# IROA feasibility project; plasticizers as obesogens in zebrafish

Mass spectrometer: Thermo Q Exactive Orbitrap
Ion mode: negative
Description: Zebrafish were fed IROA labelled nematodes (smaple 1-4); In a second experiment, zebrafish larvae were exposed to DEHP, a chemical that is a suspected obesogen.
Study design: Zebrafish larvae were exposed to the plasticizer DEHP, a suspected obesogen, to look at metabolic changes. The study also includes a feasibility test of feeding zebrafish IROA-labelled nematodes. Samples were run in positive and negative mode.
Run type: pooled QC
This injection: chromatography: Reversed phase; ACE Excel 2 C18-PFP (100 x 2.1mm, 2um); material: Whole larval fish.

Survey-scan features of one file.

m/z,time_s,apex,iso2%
229.107,475,6.3e6,2
315.193,475,1.0e6,2
178.050,476,2.7e7,1
246.039,476,1.5e6,2
134.061,476,6.8e5,-
263.103,477,9.5e6,2
331.090,477,5.8e5,3
217.108,479,1.6e6,1
131.071,479,3.1e6,1
271.080,479,5.7e5,2
203.092,479,8.2e6,1
212.003,479,3.5e7,4
186.055,479,1.1e6,-
245.130,479,5.9e5,-
279.989,480,1.2e6,4
446.994,480,6.7e5,11
172.097,483,6.3e5,-
261.135,484,5.8e5,-
131.071,485,9.5e5,-
203.092,486,5.7e6,1
168.989,486,2.0e6,-
212.979,486,1.6e6,1
158.082,486,6.7e5,-
185.082,486,1.9e7,1
253.070,486,1.4e6,2
218.101,487,8.2e5,-
215.082,488,2.9e6,1
226.119,488,2.0e6,-
139.076,488,7.4e5,-
247.119,488,7.0e5,-
183.066,488,5.8e5,-
203.001,490,7.3e5,4
240.981,491,7.1e5,4
165.019,491,8.4e5,-
187.007,492,1.7e6,5
183.066,494,1.5e6,1
139.076,494,1.1e6,-
172.098,494,1.3e6,1
186.113,495,6.5e5,-
174.956,497,2.4e6,-
203.002,498,5.3e6,4
203.092,498,2.1e6,1
230.013,499,8.7e5,4
212.003,499,1.0e6,4
162.839,505,3.4e6,-
197.808,505,6.7e5,-
187.007,505,3.4e8,5
107.049,505,4.5e6,-
397.003,505,4.2e6,9
79.956,505,2.1e6,-
375.021,505,1.6e6,10
266.964,505,8.4e5,-
231.087,505,8.0e5,-
185.082,505,6.2e7,1
254.994,505,2.1e6,-
141.092,505,1.5e6,-
420.080,505,1.0e6,-
371.170,505,6.1e5,-
242.997,506,6.9e5,-
253.069,506,1.3e6,-
160.842,506,3.6e6,-
164.836,506,1.1e6,-
217.108,506,9.7e5,-
186.738,506,6.2e5,-
231.124,508,2.8e6,1
174.956,509,2.4e6,-
200.129,509,9.2e5,1
232.083,511,4.6e7,2
158.010,511,7.9e6,1
300.071,511,1.6e6,3
115.004,511,7.0e5,-
487.156,511,5.7e5,4
159.102,511,1.4e6,1
217.108,512,9.6e6,1
285.096,512,6.7e5,-
283.082,512,5.6e5,-
151.040,513,9.0e5,-
121.030,513,5.4e5,-
173.082,514,5.6e7,1
195.064,514,4.1e6,1
369.153,514,8.2e5,3
257.033,514,5.9e5,-
153.019,515,3.1e6,1
203.002,515,2.1e6,4
217.108,517,5.3e6,1
230.997,518,2.1e6,4
246.075,521,3.2e6,-
159.102,522,6.9e5,-
199.097,524,9.7e5,1
165.056,525,1.6e6,-
245.048,526,6.0e5,-
217.108,526,8.1e7,1
285.095,526,4.0e6,2
113.024,526,2.9e6,-
435.223,526,1.5e6,4
253.085,526,1.4e6,30
457.207,526,1.2e6,5
347.065,526,5.4e5,-
91.003,526,3.5e6,-
171.103,526,6.2e5,-
206.082,527,1.2e6,1
171.103,530,5.7e5,-
259.010,530,1.1e6,-
255.088,531,3.7e6,2
385.169,531,6.3e5,5
266.017,534,1.9e6,-
385.169,534,5.9e5,-
224.061,536,2.4e7,-
225.059,536,2.2e6,-
258.055,536,9.4e5,-
194.046,537,2.2e6,1
165.056,537,2.0e6,1
232.059,538,6.2e5,-
245.139,540,6.1e5,2
225.070,541,3.0e6,-
197.082,541,6.1e5,1
289.166,542,1.1e7,2
357.153,542,8.9e5,3
185.082,542,1.4e6,1
215.001,543,1.0e6,5
173.118,543,6.8e5,-
171.103,544,1.1e6,-
201.023,544,7.7e5,4
224.061,545,7.4e6,-
226.018,545,1.1e6,5
225.059,545,5.9e5,-
173.118,547,6.7e5,-
217.017,547,1.0e6,5
231.123,547,5.5e6,2
199.007,547,7.3e6,5
199.097,548,7.8e6,1
229.017,548,6.1e5,5
267.084,548,5.4e5,2
154.087,549,7.4e5,-
295.028,551,1.9e6,3
217.017,551,6.6e5,3
231.124,552,8.3e7,2
238.077,552,5.8e6,-
299.112,552,3.9e6,2
267.101,552,1.3e6,32
485.235,552,1.2e6,5
463.256,552,8.4e5,4
229.108,553,6.1e5,-
200.129,553,6.7e5,-
186.836,553,8.6e5,-
187.363,554,2.6e6,-
186.829,554,2.8e6,-
419.165,554,1.5e6,-
187.097,554,8.9e8,1
209.079,554,9.9e6,-
397.184,554,8.1e6,4
125.097,554,6.1e6,-
413.149,554,2.0e6,-
225.071,554,1.2e6,-
285.073,554,6.7e5,-
375.201,555,1.3e6,-
223.073,555,3.2e6,-
204.066,555,5.5e6,-
392.172,555,7.2e5,-
201.023,555,8.4e6,5
88.988,555,6.7e5,-
271.050,556,6.4e5,-
173.118,557,2.2e6,1
541.265,557,7.3e5,8
165.056,559,1.7e6,1
259.155,561,6.8e5,2
213.114,562,1.8e6,2
313.036,566,7.1e5,3
171.103,566,5.4e5,-
245.048,566,1.1e7,4
174.956,566,2.2e6,-
151.040,567,1.2e6,-
383.152,567,1.8e6,4
539.247,570,6.5e5,6
243.124,572,1.1e6,2
243.032,572,9.1e5,4
173.118,573,1.1e7,1
241.105,573,9.4e5,-
213.022,577,1.5e6,4
288.619,577,6.1e5,-
462.175,580,6.7e5,5
245.139,581,8.7e7,2
281.116,581,1.6e6,30
513.270,581,1.3e6,7
491.288,581,7.6e5,7
313.126,581,4.1e6,-
159.102,582,2.1e6,-
314.129,582,6.5e5,-
125.097,583,6.0e5,-
144.045,584,1.9e6,-
213.022,587,3.2e6,4
245.139,587,4.1e7,2
313.126,587,2.6e6,2
413.201,588,2.1e6,5
227.038,588,6.0e5,4
213.114,590,9.9e6,1
281.100,590,7.2e5,2
221.118,591,6.0e5,-
201.113,592,5.0e7,1
223.095,592,3.9e6,1
